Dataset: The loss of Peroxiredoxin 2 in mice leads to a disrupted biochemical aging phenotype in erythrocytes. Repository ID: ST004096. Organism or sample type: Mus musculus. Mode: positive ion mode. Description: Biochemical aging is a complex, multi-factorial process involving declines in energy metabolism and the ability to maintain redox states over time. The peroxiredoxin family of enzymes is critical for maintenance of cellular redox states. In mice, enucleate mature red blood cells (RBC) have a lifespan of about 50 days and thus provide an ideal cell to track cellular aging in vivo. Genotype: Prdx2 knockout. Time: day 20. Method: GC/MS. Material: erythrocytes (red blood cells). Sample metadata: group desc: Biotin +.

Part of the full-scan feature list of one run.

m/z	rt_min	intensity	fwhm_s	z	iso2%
219.6	16.74	7.2e4	2	-	-
78.0	16.74	6.3e4	1	-	-
414.8	16.75	1.2e5	3	-	-
77.1	16.75	8.2e4	2	-	-
72.2	16.75	2.0e5	3	-	-
267.0	16.76	1.2e5	2	-	-
251.2	16.76	8.9e4	1	-	-
210.1	16.76	8.2e4	3	-	-
194.1	16.76	8.0e4	3	-	-
195.1	16.76	6.1e4	2	-	-
267.2	16.76	1.6e5	3	-	-
118.7	16.76	9.5e4	2	-	-
204.0	16.76	7.6e4	2	-	-
222.2	16.76	7.0e4	3	-	-
356.2	16.76	9.3e4	1	-	-
327.9	16.76	8.1e4	3	-	-
266.1	16.76	6.9e4	1	-	-
280.6	16.77	1.6e5	2	-	-
95.9	16.77	2.0e5	3	-	-
145.2	16.77	7.5e4	2	-	-
134.0	16.77	6.7e4	2	-	-
326.1	16.78	1.2e5	2	-	-
149.1	16.78	1.2e5	5	-	-
342.1	16.78	1.9e5	5	-	-
223.0	16.78	8.3e4	1	-	-
431.3	16.78	6.4e4	3	-	-
146.2	16.79	1.1e5	2	-	-
357.3	16.79	7.2e4	1	-	-
95.4	16.79	7.9e4	3	-	-
430.3	16.79	1.2e5	2	-	-
71.1	16.79	6.2e4	2	-	-
429.1	16.80	2.1e5	3	-	-
339.8	16.80	7.2e4	3	-	-
278.9	16.80	6.4e4	4	-	-
265.1	16.81	1.5e5	3	-	-
119.1	16.81	1.1e5	3	-	-
249.1	16.81	1.0e5	1	1	-
415.1	16.81	7.7e4	5	-	-
268.2	16.81	9.0e4	1	1	-
190.2	16.81	8.2e4	2	-	-
